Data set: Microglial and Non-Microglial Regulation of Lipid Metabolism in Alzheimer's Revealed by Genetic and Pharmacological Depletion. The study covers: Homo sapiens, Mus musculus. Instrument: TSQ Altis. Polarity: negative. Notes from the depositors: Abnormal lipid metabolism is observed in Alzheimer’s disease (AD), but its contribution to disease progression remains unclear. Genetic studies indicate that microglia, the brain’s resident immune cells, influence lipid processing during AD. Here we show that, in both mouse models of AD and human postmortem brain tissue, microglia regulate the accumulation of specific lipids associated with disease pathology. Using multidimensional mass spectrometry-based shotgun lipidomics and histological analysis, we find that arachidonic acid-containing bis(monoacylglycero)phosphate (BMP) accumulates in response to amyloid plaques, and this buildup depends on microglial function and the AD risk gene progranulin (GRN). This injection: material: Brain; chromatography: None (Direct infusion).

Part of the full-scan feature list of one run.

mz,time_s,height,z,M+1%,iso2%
800.7,24,7.7e4,-,-,-
637.3,24,6.6e4,-,-,-
856.9,24,6.4e4,-,-,-
616.8,24,6.3e4,-,-,-
990.5,24,5.6e4,-,-,-
988.0,24,5.2e4,-,-,-
666.3,24,5.1e4,-,-,-
921.3,24,5.1e4,-,-,-
875.4,24,5.0e4,-,-,-
711.6,24,4.9e4,-,-,-
736.7,24,4.3e4,-,-,-
963.1,24,4.2e4,-,-,-
903.5,24,4.1e4,-,-,-
772.5,25,1.2e5,-,-,-
883.5,25,9.1e4,-,-,-
783.4,25,8.9e4,-,-,-
680.8,25,8.6e4,1,56,-
761.0,25,6.9e4,-,-,-
696.7,25,6.8e4,-,-,-
756.6,25,6.8e4,-,-,-
857.4,25,6.5e4,-,-,-
713.2,25,5.6e4,-,-,-
907.9,25,5.5e4,-,-,-
912.5,25,5.3e4,-,-,-
897.3,25,4.9e4,-,-,-
718.0,25,4.8e4,-,-,-
947.5,25,4.7e4,-,-,-
995.4,25,4.3e4,-,-,-
970.0,25,4.0e4,-,-,-
746.5,26,1.5e5,-,-,-
830.5,26,7.1e4,-,-,-
703.4,26,6.4e4,-,-,-
771.8,26,5.9e4,-,-,-
900.0,26,5.1e4,-,-,-
975.0,26,5.1e4,-,-,-
654.6,26,4.8e4,-,-,-
986.2,26,4.5e4,-,-,-
944.9,26,3.6e4,-,-,-
765.9,26,7.8e4,-,-,-
754.0,26,7.6e4,-,-,-
666.9,26,6.9e4,-,-,-
889.8,26,6.7e4,-,-,-
656.4,26,5.9e4,-,-,-
843.9,26,5.9e4,-,-,-
941.6,26,5.7e4,-,-,-
993.0,26,5.6e4,-,-,-
945.7,26,5.3e4,-,-,-
956.5,26,5.0e4,-,-,-
960.0,26,4.5e4,-,-,-
976.5,26,4.1e4,-,-,-
655.5,26,3.9e4,-,-,-
796.2,27,1.0e5,-,-,-
807.7,27,7.8e4,-,-,-
714.9,27,7.6e4,-,-,-
660.3,27,7.0e4,-,-,-
805.6,27,7.0e4,-,-,-
759.0,27,6.9e4,-,-,-
861.7,27,6.9e4,-,-,-
915.3,27,6.7e4,-,-,-
926.5,27,5.7e4,1,93,-
646.2,27,5.6e4,-,-,-
957.9,27,5.3e4,-,-,-
909.6,27,4.6e4,-,-,-
950.2,27,4.3e4,-,-,-
903.9,27,4.0e4,-,-,-
979.5,27,3.5e4,-,-,-
989.2,27,3.5e4,-,-,-
808.3,28,8.9e4,-,-,-
826.7,28,8.2e4,-,-,-
758.5,28,7.2e4,-,-,-
734.0,28,6.2e4,-,-,-
616.0,28,5.4e4,-,-,-
935.8,28,4.8e4,-,-,-
695.1,29,7.1e4,-,-,-
623.1,29,7.0e4,-,-,-
662.0,29,6.9e4,-,-,-
720.4,29,6.8e4,-,-,-
625.9,29,6.1e4,-,-,-
609.0,29,5.9e4,-,-,-
969.0,29,5.5e4,-,-,-
646.6,29,5.3e4,-,-,-
857.7,29,5.2e4,-,-,-
917.9,29,4.5e4,-,-,-
684.4,30,1.2e5,-,-,-
814.6,30,9.2e4,-,-,-
725.1,30,8.3e4,-,-,-
816.8,30,7.9e4,-,-,-
732.1,30,6.1e4,-,-,-
896.8,30,6.0e4,-,-,-
654.0,30,6.0e4,-,-,-
827.4,30,6.0e4,-,-,-
802.7,30,5.8e4,-,-,-
705.1,30,5.8e4,-,-,-
913.1,30,5.7e4,-,-,-
910.1,30,5.6e4,-,-,-
906.5,30,5.4e4,-,-,-
912.1,30,5.0e4,-,-,-
860.0,30,4.3e4,-,-,-
806.9,30,9.1e4,-,-,-
849.2,30,7.3e4,-,-,-
851.5,30,6.4e4,-,-,-
859.7,30,6.3e4,-,-,-
854.8,30,6.3e4,-,-,-
618.2,30,6.1e4,-,-,-
690.0,30,6.1e4,-,-,-
914.0,30,5.8e4,-,-,-
977.0,30,5.3e4,-,-,-
965.2,30,5.2e4,-,-,-
875.6,30,5.1e4,-,-,-
759.8,30,4.7e4,-,-,-
991.5,30,4.4e4,-,-,-
947.7,30,3.2e4,-,-,-
611.9,31,8.2e4,-,-,-
661.0,31,6.9e4,-,-,-
831.5,31,6.6e4,-,-,-
607.9,31,6.1e4,-,-,-
755.4,31,5.7e4,-,-,-
951.1,31,5.6e4,-,-,-
712.2,31,5.5e4,-,-,-
999.5,31,4.6e4,-,-,-
982.5,31,4.5e4,-,-,-
981.4,31,4.5e4,-,-,-
681.0,32,7.8e4,-,-,-
718.6,32,6.8e4,-,-,-
801.9,32,6.3e4,-,-,-
671.1,32,6.1e4,-,-,-
850.8,32,5.8e4,-,-,-
935.5,32,5.7e4,-,-,-
879.4,32,5.6e4,-,-,-
815.4,32,5.5e4,-,-,-
927.4,32,4.5e4,-,-,-
963.4,32,3.2e4,-,-,-
704.0,33,8.6e4,-,-,-
662.7,33,8.5e4,-,-,-
740.3,33,7.9e4,-,-,-
731.5,33,7.4e4,-,-,-
871.5,33,7.1e4,-,-,-
825.2,33,7.1e4,-,-,-
648.3,33,6.7e4,-,-,-
898.7,33,6.5e4,-,-,-
714.1,33,6.5e4,-,-,-
602.5,33,6.5e4,-,-,-
650.7,33,6.2e4,-,-,-
695.7,33,6.0e4,-,-,-
721.2,33,5.5e4,-,-,-
937.1,33,5.1e4,-,-,-
979.9,33,4.9e4,-,-,-
664.3,33,4.7e4,-,-,-
619.5,33,4.6e4,-,-,-
690.7,33,4.5e4,-,-,-
821.4,34,8.1e4,-,-,-
992.4,34,6.5e4,1,86,-
663.8,34,6.3e4,-,-,-
604.5,34,6.3e4,-,-,-
619.9,34,6.1e4,-,-,-
647.1,34,6.0e4,-,-,-
733.6,34,5.9e4,-,-,-
829.4,34,5.6e4,-,-,-
954.4,34,5.6e4,-,-,-
884.7,34,5.4e4,-,-,-
917.1,34,4.8e4,-,-,-
945.4,34,4.1e4,-,-,-
963.8,34,3.8e4,-,-,-
946.9,34,3.4e4,-,-,-
809.6,34,1.1e5,-,-,-
876.7,34,9.0e4,-,-,-
786.1,34,8.3e4,-,-,-
799.1,34,8.0e4,-,-,-
609.3,34,6.8e4,-,-,-
692.0,34,6.6e4,-,-,-
939.4,34,6.0e4,-,-,-
930.8,34,5.8e4,-,-,-
785.3,34,5.8e4,-,-,-
770.9,35,8.9e4,-,-,-
755.1,35,7.9e4,-,-,-
632.4,35,6.8e4,-,-,-
897.8,35,6.6e4,-,-,-
800.4,35,6.6e4,-,-,-
640.4,35,6.5e4,-,-,-
943.1,35,4.9e4,-,-,-
638.4,35,4.8e4,-,-,-
978.1,35,4.4e4,1,79,-
615.7,35,4.2e4,-,-,-
728.1,36,9.2e4,-,-,-
658.4,36,8.3e4,-,-,-
752.5,36,8.2e4,-,-,-
735.3,36,8.0e4,1,72,-
899.4,36,7.2e4,-,-,-
819.3,36,6.2e4,-,-,-
805.6,36,5.8e4,-,-,-
927.1,36,5.2e4,-,-,-
628.1,36,4.8e4,-,-,-
943.5,36,3.9e4,-,-,-
766.0,37,1.2e5,-,-,-
842.7,37,9.2e4,-,-,-
880.9,37,7.5e4,-,-,-
635.7,37,6.4e4,-,-,-
633.6,37,6.0e4,-,-,-
828.7,37,5.9e4,-,-,-
613.9,37,5.7e4,-,-,-
919.2,37,5.4e4,-,-,-
915.0,37,5.0e4,-,-,-
877.9,37,4.9e4,-,-,-
634.4,37,4.9e4,-,-,-
959.4,37,4.8e4,-,-,-
637.7,37,4.8e4,-,-,-
973.0,37,4.7e4,-,-,-
895.9,37,3.2e4,-,-,-
720.8,38,9.7e4,-,-,-
860.4,38,8.2e4,-,-,-
713.0,38,7.1e4,-,-,-
621.9,38,6.5e4,-,-,-
621.1,38,6.3e4,-,-,-
651.1,38,5.8e4,-,-,-
890.3,38,5.6e4,-,-,-
825.5,38,9.2e4,-,-,-
770.2,38,8.9e4,-,-,-
694.9,38,7.9e4,-,-,-
856.4,38,6.9e4,-,-,-
757.0,38,6.6e4,-,-,-
637.2,38,6.3e4,-,-,-
628.5,38,6.3e4,-,-,-
994.1,38,6.0e4,-,-,-
957.2,38,6.0e4,-,-,-
667.1,38,5.4e4,-,-,-
616.0,38,5.2e4,-,-,-
972.1,38,4.2e4,-,-,-
659.4,39,1.0e5,-,-,-
723.5,39,8.5e4,-,-,-
606.4,39,7.3e4,-,-,-
604.0,39,6.9e4,-,-,-
689.2,39,6.8e4,-,-,-
643.2,39,6.8e4,-,-,-
966.6,39,6.4e4,-,-,-
862.1,39,6.3e4,-,-,-
618.2,39,6.3e4,-,-,-
905.1,39,6.1e4,-,-,-
956.1,39,6.1e4,-,-,-
917.6,39,5.7e4,-,-,-
944.1,39,5.0e4,-,-,-
853.3,39,4.7e4,-,-,-
985.3,39,4.5e4,-,-,-
930.3,39,4.2e4,-,-,-
962.4,39,3.8e4,-,-,-
764.2,40,1.1e5,-,-,-
786.9,40,9.3e4,-,-,-
616.6,40,8.4e4,1,59,-
867.2,40,7.4e4,-,-,-
802.7,40,7.3e4,-,-,-
830.8,40,6.8e4,-,-,-
814.8,40,6.8e4,-,-,-
918.4,40,6.6e4,-,-,-
801.1,40,6.4e4,-,-,-
652.0,40,6.0e4,-,-,-
824.0,40,5.8e4,-,-,-
969.5,40,5.6e4,-,-,-
723.8,41,1.0e5,1,74,-
878.7,41,9.5e4,-,-,-
849.8,41,9.2e4,-,-,-
884.5,41,9.2e4,-,-,-
821.7,41,8.4e4,-,-,-
714.4,41,7.5e4,-,-,-
727.8,41,7.3e4,-,-,-
826.0,41,6.4e4,-,-,-
649.8,41,6.2e4,-,-,-
717.1,41,5.9e4,-,-,-
614.2,41,5.8e4,-,-,-
948.2,41,5.5e4,-,-,-
857.3,41,5.4e4,-,-,-
895.4,41,5.2e4,-,-,-
938.0,41,4.9e4,-,-,-
865.1,41,4.7e4,-,-,-
964.4,41,4.0e4,-,-,-
936.1,41,3.5e4,-,-,-
816.5,42,1.0e5,-,-,-
733.0,42,7.1e4,-,-,-
630.7,42,7.0e4,-,-,-
697.8,42,6.8e4,-,-,-
614.9,42,6.8e4,-,-,-
949.7,42,6.3e4,-,-,-
785.6,42,5.6e4,-,-,-
991.8,42,4.9e4,-,-,-
908.0,42,4.8e4,-,-,-
932.3,42,4.2e4,-,-,-
900.5,42,4.1e4,-,-,-
997.2,42,3.9e4,-,-,-
974.1,42,3.9e4,-,-,-
645.5,42,8.1e4,-,-,-
740.4,42,8.1e4,-,-,-
706.9,42,7.0e4,-,-,-
704.7,42,6.5e4,-,-,-
698.5,42,6.4e4,-,-,-
781.3,42,6.1e4,-,-,-
970.2,42,4.8e4,-,-,-
609.7,42,4.6e4,-,-,-
938.5,42,4.5e4,-,-,-
843.3,43,8.4e4,-,-,-
658.8,43,7.9e4,-,-,-
700.1,43,7.4e4,-,-,-
777.1,43,7.3e4,-,-,-
955.4,43,6.7e4,-,-,-
626.3,43,6.1e4,-,-,-
867.7,43,6.0e4,-,-,-
943.2,43,5.6e4,-,-,-
980.9,43,5.2e4,-,-,-
828.4,43,5.0e4,-,-,-
861.3,43,4.7e4,-,-,-
783.7,44,7.9e4,-,-,-
675.9,44,6.9e4,-,-,-
602.2,44,6.6e4,-,-,-
659.7,44,6.4e4,-,-,-
917.8,44,5.7e4,-,-,-
934.1,44,5.5e4,-,-,-
804.9,44,5.5e4,-,-,-
647.3,44,5.5e4,-,-,-
633.1,44,5.4e4,-,-,-
895.0,44,5.2e4,-,-,-
960.4,44,4.4e4,-,-,-
730.4,45,8.3e4,-,-,-
760.2,45,7.6e4,-,-,-
926.3,45,7.1e4,-,-,-
641.3,45,6.6e4,-,-,-
681.3,45,6.5e4,-,-,-
924.0,45,5.2e4,1,90,-
813.9,46,8.7e4,-,-,-
866.0,46,8.0e4,-,-,-
725.5,46,7.5e4,-,-,-
926.7,46,7.3e4,-,-,-
677.1,46,7.2e4,-,-,-
808.0,46,6.8e4,-,-,-
887.7,46,6.5e4,-,-,-
698.9,46,6.3e4,-,-,-
999.0,46,5.6e4,-,-,-
877.6,46,5.5e4,-,-,-
911.0,46,4.7e4,-,-,-
769.5,47,9.0e4,-,-,-
692.4,47,7.6e4,-,-,-
784.8,47,6.8e4,-,-,-
780.9,47,6.8e4,-,-,-
818.0,47,6.6e4,-,-,-
909.3,47,6.5e4,-,-,-
666.6,47,6.4e4,-,-,-
633.4,47,6.3e4,-,-,-
646.6,47,6.2e4,-,-,-
937.4,47,5.3e4,-,-,-
734.7,47,5.2e4,-,-,-
918.3,47,4.9e4,-,-,-
916.1,47,3.7e4,-,-,-
693.6,47,1.1e5,-,-,-
953.1,47,8.9e4,-,-,-
649.2,47,8.6e4,-,-,-
612.4,47,7.3e4,-,-,-
629.7,47,7.2e4,-,-,-
871.5,47,7.1e4,-,-,-
826.4,47,7.1e4,-,-,-
674.1,47,6.9e4,-,-,-
636.9,47,6.9e4,-,-,-
868.1,47,6.7e4,-,-,-
624.2,47,6.4e4,-,-,-
855.4,47,6.2e4,-,-,-
905.6,47,6.0e4,-,-,-
890.6,47,5.8e4,-,-,-
977.7,47,5.5e4,1,78,-
971.6,47,5.4e4,-,-,-
611.2,47,5.3e4,-,-,-
629.0,47,5.2e4,-,-,-
986.5,48,9.3e4,-,-,-
798.6,48,7.3e4,-,-,-
755.6,48,7.2e4,-,-,-
759.1,48,6.8e4,-,-,-
935.7,48,6.5e4,-,-,-
950.7,48,5.9e4,-,-,-
894.1,48,5.9e4,-,-,-
944.7,48,5.2e4,-,-,-
655.4,49,7.9e4,-,-,-
697.0,49,7.8e4,-,-,-
730.0,49,7.7e4,-,-,-
961.1,49,7.0e4,1,66,-
972.5,49,6.9e4,1,72,-
701.6,49,6.9e4,-,-,-
663.9,49,6.4e4,-,-,-
942.9,49,6.4e4,-,-,-
875.1,49,6.0e4,-,-,-
611.7,49,6.0e4,-,-,-
996.4,49,5.6e4,-,-,-
816.3,50,9.6e4,-,-,-
888.2,50,6.9e4,-,-,-
605.8,50,6.7e4,-,-,-
909.6,50,6.6e4,-,-,-
995.9,50,5.7e4,-,-,-
646.0,50,5.2e4,-,-,-
825.9,50,5.1e4,-,-,-
959.5,50,4.9e4,-,-,-
891.3,50,4.8e4,-,-,-
742.6,51,9.8e4,-,-,-
683.5,51,8.3e4,-,-,-
654.6,51,7.6e4,-,-,-
787.7,51,7.6e4,-,-,-
724.0,51,6.9e4,-,-,-
703.4,51,6.5e4,-,-,-
